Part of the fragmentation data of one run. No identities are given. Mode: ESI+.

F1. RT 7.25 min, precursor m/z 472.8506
MZ=89.0641|INT=546,MZ=133.0929|INT=1000,MZ=154.0941|INT=240,MZ=177.1210|INT=605,MZ=233.0821|INT=364,MZ=251.0927|INT=380
MZ=277.1106|INT=345,MZ=318.2233|INT=243,MZ=333.2027|INT=216,MZ=450.3087|INT=375

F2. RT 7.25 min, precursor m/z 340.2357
MZ=105.0389|INT=147,MZ=161.0722|INT=93,MZ=163.0832|INT=135,MZ=207.0654|INT=244,MZ=233.0801|INT=175,MZ=251.0923|INT=327
MZ=277.1104|INT=269,MZ=318.2220|INT=152,MZ=321.1385|INT=122,MZ=340.2361|INT=1000

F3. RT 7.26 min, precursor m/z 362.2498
MZ=163.0361|INT=73,MZ=181.0490|INT=65,MZ=189.0538|INT=68,MZ=207.0660|INT=123,MZ=233.0804|INT=99,MZ=251.0930|INT=245
MZ=277.1102|INT=150,MZ=321.1383|INT=91,MZ=340.2348|INT=162,MZ=362.2500|INT=1000

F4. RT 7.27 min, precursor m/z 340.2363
MZ=105.0385|INT=127,MZ=161.0730|INT=76,MZ=163.0849|INT=118,MZ=207.0654|INT=194,MZ=233.0817|INT=139,MZ=249.1290|INT=72
MZ=251.0928|INT=281,MZ=277.1099|INT=180,MZ=318.2227|INT=111,MZ=340.2365|INT=1000

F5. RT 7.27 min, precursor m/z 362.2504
MZ=161.0735|INT=64,MZ=163.0370|INT=66,MZ=181.0475|INT=58,MZ=207.0645|INT=186,MZ=233.0808|INT=142,MZ=251.0932|INT=231
MZ=277.1103|INT=141,MZ=321.1385|INT=71,MZ=340.2360|INT=110,MZ=362.2508|INT=1000

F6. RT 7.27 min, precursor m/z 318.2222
MZ=149.0671|INT=106,MZ=161.0734|INT=119,MZ=163.0363|INT=167,MZ=181.0478|INT=136,MZ=207.0648|INT=349,MZ=233.0822|INT=279
MZ=251.0932|INT=370,MZ=277.1087|INT=272,MZ=296.2086|INT=114,MZ=318.2222|INT=1000

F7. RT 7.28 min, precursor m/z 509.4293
MZ=85.1060|INT=264,MZ=89.0641|INT=847,MZ=133.0926|INT=1000,MZ=134.0961|INT=137,MZ=177.1214|INT=502,MZ=274.1938|INT=239
MZ=296.2100|INT=180,MZ=318.2232|INT=175,MZ=340.2367|INT=182,MZ=507.3530|INT=419

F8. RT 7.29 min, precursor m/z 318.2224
MZ=149.0670|INT=100,MZ=161.0739|INT=141,MZ=163.0369|INT=137,MZ=183.0883|INT=97,MZ=207.0646|INT=328,MZ=233.0824|INT=233
MZ=251.0938|INT=383,MZ=277.1114|INT=246,MZ=296.2083|INT=107,MZ=318.2220|INT=1000

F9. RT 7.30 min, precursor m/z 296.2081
MZ=161.0738|INT=275,MZ=163.0361|INT=303,MZ=181.0477|INT=227,MZ=183.0884|INT=270,MZ=189.0537|INT=216,MZ=207.0647|INT=525
MZ=233.0828|INT=291,MZ=251.0930|INT=540,MZ=277.1103|INT=359,MZ=296.2091|INT=1000

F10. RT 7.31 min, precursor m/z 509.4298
MZ=85.1054|INT=249,MZ=89.0641|INT=849,MZ=133.0927|INT=1000,MZ=177.1218|INT=358,MZ=274.1949|INT=188,MZ=296.2092|INT=176
MZ=318.2249|INT=115,MZ=327.2196|INT=130,MZ=340.2378|INT=150,MZ=507.3522|INT=207

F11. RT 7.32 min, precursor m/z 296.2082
MZ=161.0730|INT=218,MZ=163.0368|INT=260,MZ=181.0485|INT=243,MZ=183.0872|INT=240,MZ=189.0538|INT=167,MZ=207.0650|INT=527
MZ=233.0823|INT=292,MZ=251.0938|INT=467,MZ=277.1104|INT=349,MZ=296.2079|INT=1000

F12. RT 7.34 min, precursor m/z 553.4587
MZ=85.1053|INT=158,MZ=89.0640|INT=888,MZ=133.0928|INT=1000,MZ=134.0958|INT=92,MZ=177.1214|INT=389,MZ=296.2085|INT=144
MZ=318.2225|INT=240,MZ=318.7236|INT=85,MZ=340.2364|INT=175,MZ=362.2513|INT=122

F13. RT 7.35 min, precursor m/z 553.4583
MZ=85.1054|INT=140,MZ=89.0637|INT=698,MZ=133.0927|INT=1000,MZ=177.1215|INT=374,MZ=296.2094|INT=165,MZ=296.7116|INT=66
MZ=318.2234|INT=231,MZ=340.2363|INT=136,MZ=340.7384|INT=67,MZ=362.2514|INT=110

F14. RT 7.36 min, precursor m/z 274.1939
MZ=139.0592|INT=298,MZ=161.0732|INT=569,MZ=163.0363|INT=616,MZ=181.0473|INT=395,MZ=183.0882|INT=491,MZ=189.0521|INT=317
MZ=207.0646|INT=1000,MZ=233.0828|INT=650,MZ=251.0923|INT=648,MZ=274.1950|INT=923

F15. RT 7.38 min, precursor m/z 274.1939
MZ=145.0243|INT=268,MZ=161.0727|INT=584,MZ=163.0362|INT=478,MZ=181.0455|INT=343,MZ=183.0884|INT=557,MZ=189.0523|INT=391
MZ=207.0653|INT=1000,MZ=233.0822|INT=487,MZ=251.0925|INT=868,MZ=274.1940|INT=812

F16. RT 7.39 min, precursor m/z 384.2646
MZ=161.0733|INT=48,MZ=163.0363|INT=50,MZ=207.0651|INT=125,MZ=233.0814|INT=132,MZ=251.0932|INT=204,MZ=277.1104|INT=161
MZ=321.1392|INT=71,MZ=362.2516|INT=147,MZ=362.7535|INT=39,MZ=384.2660|INT=1000

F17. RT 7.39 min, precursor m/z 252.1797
MZ=119.0081|INT=282,MZ=126.0505|INT=328,MZ=139.0610|INT=368,MZ=145.0249|INT=422,MZ=161.0731|INT=708,MZ=163.0359|INT=949
MZ=181.0490|INT=499,MZ=189.0542|INT=402,MZ=207.0650|INT=1000,MZ=233.0824|INT=604

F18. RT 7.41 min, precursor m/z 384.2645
MZ=163.0354|INT=49,MZ=207.0657|INT=121,MZ=230.1673|INT=55,MZ=233.0825|INT=100,MZ=251.0927|INT=202,MZ=277.1102|INT=165
MZ=321.1386|INT=83,MZ=362.2536|INT=119,MZ=362.7527|INT=56,MZ=384.2647|INT=1000

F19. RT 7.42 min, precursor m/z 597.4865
MZ=85.1056|INT=144,MZ=89.0642|INT=647,MZ=133.0929|INT=1000,MZ=177.1216|INT=428,MZ=183.2203|INT=127,MZ=318.2223|INT=225
MZ=340.2361|INT=206,MZ=362.2502|INT=280,MZ=384.2650|INT=257,MZ=384.7688|INT=130

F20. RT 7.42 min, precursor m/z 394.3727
MZ=71.0900|INT=240,MZ=85.1046|INT=258,MZ=89.0643|INT=704,MZ=107.0769|INT=144,MZ=133.0939|INT=1000,MZ=151.1051|INT=332
MZ=177.1193|INT=149,MZ=195.1334|INT=703,MZ=230.1657|INT=236,MZ=277.1071|INT=133

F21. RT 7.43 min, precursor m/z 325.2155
MZ=149.0562|INT=12,MZ=167.0695|INT=10,MZ=181.0473|INT=8,MZ=190.9948|INT=9,MZ=197.0230|INT=9,MZ=233.0814|INT=10
MZ=251.0963|INT=8,MZ=269.1509|INT=122,MZ=270.1530|INT=8,MZ=325.2156|INT=1000

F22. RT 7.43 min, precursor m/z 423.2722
MZ=134.9912|INT=113,MZ=153.0029|INT=426,MZ=162.9879|INT=339,MZ=180.9994|INT=1000,MZ=182.0029|INT=48,MZ=199.0111|INT=150
MZ=237.0646|INT=49,MZ=274.1946|INT=26

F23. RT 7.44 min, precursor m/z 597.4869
MZ=85.1050|INT=152,MZ=89.0641|INT=724,MZ=133.0930|INT=1000,MZ=177.1215|INT=468,MZ=183.2203|INT=117,MZ=318.2230|INT=153
MZ=340.2381|INT=167,MZ=362.2510|INT=154,MZ=384.2658|INT=723,MZ=384.7657|INT=256

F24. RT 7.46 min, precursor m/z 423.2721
MZ=89.0647|INT=25,MZ=134.9912|INT=122,MZ=153.0027|INT=466,MZ=162.9877|INT=355,MZ=180.9992|INT=1000,MZ=182.0029|INT=48
MZ=199.0109|INT=156,MZ=237.0650|INT=44,MZ=274.1947|INT=22

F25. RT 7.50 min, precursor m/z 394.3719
MZ=85.1053|INT=250,MZ=89.0644|INT=1000,MZ=133.0923|INT=662,MZ=151.1039|INT=657,MZ=195.1332|INT=753,MZ=230.1646|INT=260
MZ=277.1106|INT=132,MZ=355.2313|INT=146,MZ=377.3463|INT=106,MZ=391.7744|INT=119

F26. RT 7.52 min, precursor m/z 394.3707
MZ=71.0888|INT=183,MZ=85.1058|INT=318,MZ=89.0639|INT=1000,MZ=107.0752|INT=149,MZ=133.0920|INT=810,MZ=151.1031|INT=386
MZ=177.1221|INT=219,MZ=195.1318|INT=734,MZ=230.1630|INT=244,MZ=377.3466|INT=210

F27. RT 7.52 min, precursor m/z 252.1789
MZ=126.0509|INT=317,MZ=139.0586|INT=500,MZ=145.0242|INT=408,MZ=148.0628|INT=342,MZ=161.0728|INT=851,MZ=163.0359|INT=928
MZ=181.0468|INT=838,MZ=189.0532|INT=354,MZ=207.0650|INT=1000,MZ=233.0821|INT=417

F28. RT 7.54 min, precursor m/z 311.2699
MZ=79.0594|INT=61,MZ=95.0907|INT=65,MZ=105.0378|INT=220,MZ=119.0896|INT=51,MZ=121.1066|INT=70,MZ=133.1057|INT=53
MZ=149.0663|INT=674,MZ=165.0670|INT=62,MZ=217.0829|INT=55,MZ=311.2687|INT=1000

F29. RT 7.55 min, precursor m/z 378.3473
MZ=71.0891|INT=180,MZ=85.1051|INT=283,MZ=89.0637|INT=1000,MZ=107.0749|INT=150,MZ=133.0921|INT=729,MZ=149.0652|INT=80
MZ=151.1021|INT=146,MZ=177.1210|INT=163,MZ=195.1325|INT=543,MZ=230.1634|INT=102

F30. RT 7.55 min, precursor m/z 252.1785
MZ=119.0071|INT=375,MZ=139.0587|INT=317,MZ=145.0260|INT=332,MZ=148.0650|INT=346,MZ=161.0726|INT=713,MZ=163.0357|INT=616
MZ=181.0473|INT=877,MZ=189.0531|INT=378,MZ=207.0639|INT=1000,MZ=233.0815|INT=488

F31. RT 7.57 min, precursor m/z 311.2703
MZ=105.0379|INT=198,MZ=147.0559|INT=46,MZ=149.0672|INT=628,MZ=247.1633|INT=60,MZ=305.1714|INT=39,MZ=311.2705|INT=1000

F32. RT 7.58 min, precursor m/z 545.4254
MZ=487.3840|INT=11,MZ=503.3479|INT=10,MZ=543.4106|INT=23,MZ=545.4261|INT=1000

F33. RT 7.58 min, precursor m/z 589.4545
MZ=547.3776|INT=12,MZ=587.4384|INT=24,MZ=589.4534|INT=1000

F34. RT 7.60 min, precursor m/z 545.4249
MZ=487.3833|INT=9,MZ=503.3513|INT=10,MZ=543.4083|INT=24,MZ=545.4255|INT=1000

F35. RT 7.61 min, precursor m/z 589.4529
MZ=409.3655|INT=7,MZ=547.3756|INT=13,MZ=587.4378|INT=26,MZ=589.4540|INT=1000

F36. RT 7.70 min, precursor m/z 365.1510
MZ=95.0894|INT=40,MZ=151.1041|INT=47,MZ=243.1068|INT=66,MZ=251.0869|INT=47,MZ=363.2320|INT=40,MZ=365.1508|INT=1000

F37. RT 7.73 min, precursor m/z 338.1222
MZ=81.0718|INT=154,MZ=95.0886|INT=156,MZ=98.9788|INT=543,MZ=107.0893|INT=146,MZ=116.9879|INT=252,MZ=135.0002|INT=163
MZ=145.1046|INT=147,MZ=159.0042|INT=625,MZ=177.0162|INT=551,MZ=338.1216|INT=1000

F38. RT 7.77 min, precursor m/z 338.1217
MZ=98.9802|INT=887,MZ=116.9893|INT=438,MZ=135.0024|INT=186,MZ=145.1097|INT=329,MZ=149.1389|INT=231,MZ=159.0025|INT=593
MZ=159.1257|INT=429,MZ=177.0133|INT=654,MZ=195.0313|INT=180,MZ=338.1214|INT=1000

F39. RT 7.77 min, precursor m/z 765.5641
MZ=337.1218|INT=12,MZ=449.2706|INT=6,MZ=762.5186|INT=5,MZ=762.5613|INT=6,MZ=763.5280|INT=11,MZ=765.5632|INT=1000

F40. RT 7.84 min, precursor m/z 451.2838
MZ=133.0937|INT=45,MZ=205.1672|INT=87,MZ=215.1523|INT=38,MZ=229.1692|INT=59,MZ=233.1648|INT=88,MZ=395.2216|INT=96
MZ=435.3445|INT=53,MZ=448.3235|INT=38,MZ=449.3394|INT=84,MZ=451.2850|INT=1000

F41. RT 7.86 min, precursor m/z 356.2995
MZ=98.9786|INT=292,MZ=116.9906|INT=98,MZ=135.0027|INT=81,MZ=145.1069|INT=90,MZ=149.1372|INT=107,MZ=159.0014|INT=362
MZ=159.1253|INT=91,MZ=177.0159|INT=205,MZ=215.0337|INT=88,MZ=356.2997|INT=1000

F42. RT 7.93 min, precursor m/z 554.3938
MZ=133.0900|INT=17,MZ=327.2127|INT=9,MZ=331.2236|INT=9,MZ=337.1145|INT=9,MZ=441.3407|INT=9,MZ=447.3091|INT=9
MZ=550.3973|INT=10,MZ=551.4018|INT=97,MZ=552.3884|INT=29,MZ=554.3934|INT=1000

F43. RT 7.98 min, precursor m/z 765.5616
MZ=133.0898|INT=5,MZ=337.1158|INT=15,MZ=449.3188|INT=134,MZ=450.3241|INT=47,MZ=762.4798|INT=7,MZ=762.5312|INT=7
MZ=762.5631|INT=9,MZ=763.5002|INT=11,MZ=763.5398|INT=14,MZ=765.5607|INT=1000

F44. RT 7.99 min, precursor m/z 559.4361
MZ=247.1817|INT=12,MZ=261.1605|INT=21,MZ=325.2126|INT=19,MZ=411.3822|INT=16,MZ=543.4171|INT=11,MZ=556.4135|INT=96
MZ=557.3149|INT=20,MZ=557.3601|INT=56,MZ=557.4169|INT=124,MZ=559.4329|INT=1000

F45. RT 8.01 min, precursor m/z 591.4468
MZ=411.3774|INT=595,MZ=412.3813|INT=197,MZ=413.3855|INT=35,MZ=429.3888|INT=24,MZ=589.4493|INT=1000,MZ=591.4545|INT=54

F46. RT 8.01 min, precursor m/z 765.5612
MZ=201.1190|INT=9,MZ=337.1175|INT=42,MZ=449.3192|INT=365,MZ=450.3210|INT=109,MZ=451.3273|INT=19,MZ=761.5571|INT=10
MZ=762.4637|INT=11,MZ=762.5417|INT=28,MZ=763.5322|INT=35,MZ=765.5603|INT=1000

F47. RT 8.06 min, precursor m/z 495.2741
MZ=89.0634|INT=94,MZ=133.0914|INT=163,MZ=365.2064|INT=86,MZ=385.1578|INT=125,MZ=439.2104|INT=356,MZ=440.2169|INT=91
MZ=441.2250|INT=227,MZ=492.3526|INT=116,MZ=493.3480|INT=1000,MZ=495.2741|INT=857

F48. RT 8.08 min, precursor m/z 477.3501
MZ=251.0551|INT=73,MZ=307.1194|INT=117,MZ=308.1253|INT=17,MZ=363.1843|INT=84,MZ=443.3755|INT=19,MZ=474.3261|INT=16
MZ=475.2722|INT=16,MZ=475.3211|INT=58,MZ=475.3534|INT=79,MZ=477.3491|INT=1000

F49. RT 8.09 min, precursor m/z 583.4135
MZ=89.0631|INT=51,MZ=117.0960|INT=11,MZ=133.0900|INT=78,MZ=177.1179|INT=49,MZ=267.1655|INT=24,MZ=567.4625|INT=20
MZ=580.4037|INT=22,MZ=581.3253|INT=14,MZ=581.4130|INT=39,MZ=583.4140|INT=1000

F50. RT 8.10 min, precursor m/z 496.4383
MZ=89.0624|INT=150,MZ=133.0925|INT=192,MZ=365.2083|INT=281,MZ=385.1602|INT=427,MZ=386.1636|INT=117,MZ=393.2017|INT=117
MZ=441.2242|INT=1000,MZ=442.2235|INT=144,MZ=493.3502|INT=384,MZ=494.3608|INT=191

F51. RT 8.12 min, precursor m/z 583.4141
MZ=89.0634|INT=9,MZ=133.0895|INT=8,MZ=175.1402|INT=9,MZ=267.1669|INT=15,MZ=563.3950|INT=7,MZ=580.3991|INT=13
MZ=580.9052|INT=13,MZ=581.3146|INT=7,MZ=581.4116|INT=27,MZ=583.4143|INT=1000

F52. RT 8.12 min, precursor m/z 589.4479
MZ=95.0899|INT=14,MZ=175.0783|INT=13,MZ=317.1852|INT=71,MZ=337.1184|INT=19,MZ=411.3802|INT=37,MZ=519.2751|INT=17
MZ=586.4126|INT=33,MZ=587.4197|INT=145,MZ=587.9167|INT=16,MZ=589.4487|INT=1000

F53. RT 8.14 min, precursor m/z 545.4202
MZ=233.0888|INT=21,MZ=283.2746|INT=9,MZ=337.1183|INT=54,MZ=338.1217|INT=13,MZ=542.3583|INT=9,MZ=542.3951|INT=12
MZ=542.4327|INT=19,MZ=543.3522|INT=48,MZ=543.4019|INT=56,MZ=545.4214|INT=1000

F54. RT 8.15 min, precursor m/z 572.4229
MZ=117.0954|INT=115,MZ=175.1388|INT=115,MZ=261.1194|INT=130,MZ=337.1183|INT=185,MZ=365.1518|INT=87,MZ=389.2646|INT=113
MZ=447.3089|INT=133,MZ=569.4197|INT=1000,MZ=569.8882|INT=82,MZ=570.4219|INT=408

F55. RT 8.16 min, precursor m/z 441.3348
MZ=131.0904|INT=27,MZ=233.0882|INT=33,MZ=259.0445|INT=29,MZ=285.1969|INT=27,MZ=315.1099|INT=33,MZ=340.2900|INT=51
MZ=423.3405|INT=60,MZ=439.3529|INT=64,MZ=441.3354|INT=1000

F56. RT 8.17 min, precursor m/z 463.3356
MZ=135.1247|INT=24,MZ=145.1048|INT=21,MZ=175.1547|INT=27,MZ=293.1500|INT=27,MZ=421.3264|INT=16,MZ=423.3037|INT=27
MZ=460.3305|INT=21,MZ=460.3726|INT=39,MZ=461.3393|INT=809,MZ=463.3341|INT=1000

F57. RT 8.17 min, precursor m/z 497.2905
MZ=269.1508|INT=33,MZ=385.1572|INT=137,MZ=386.1631|INT=42,MZ=441.2248|INT=340,MZ=442.2300|INT=109,MZ=494.3484|INT=64
MZ=494.4160|INT=38,MZ=495.2792|INT=77,MZ=495.3790|INT=145,MZ=497.2898|INT=1000

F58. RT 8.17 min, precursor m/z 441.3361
MZ=95.0868|INT=39,MZ=107.0862|INT=33,MZ=121.1066|INT=45,MZ=179.0741|INT=34,MZ=315.1124|INT=24,MZ=341.2931|INT=26
MZ=423.3385|INT=54,MZ=439.2773|INT=27,MZ=439.3360|INT=48,MZ=441.3346|INT=1000

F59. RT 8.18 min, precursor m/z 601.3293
MZ=179.0740|INT=100,MZ=259.0440|INT=129,MZ=315.1081|INT=355,MZ=471.1922|INT=90,MZ=499.2596|INT=98,MZ=527.2573|INT=145
MZ=545.2670|INT=163,MZ=546.2705|INT=50,MZ=599.4344|INT=55,MZ=601.3320|INT=1000

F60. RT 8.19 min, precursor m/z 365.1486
MZ=105.0357|INT=25,MZ=158.9693|INT=23,MZ=243.1085|INT=59,MZ=363.2445|INT=26,MZ=363.3950|INT=30,MZ=365.1484|INT=1000

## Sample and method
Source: Homo sapiens
MS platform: impact
Run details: material: Urine; method: C18 RP-UHPLC, positive mode, Bruker Maxis Impact
Study: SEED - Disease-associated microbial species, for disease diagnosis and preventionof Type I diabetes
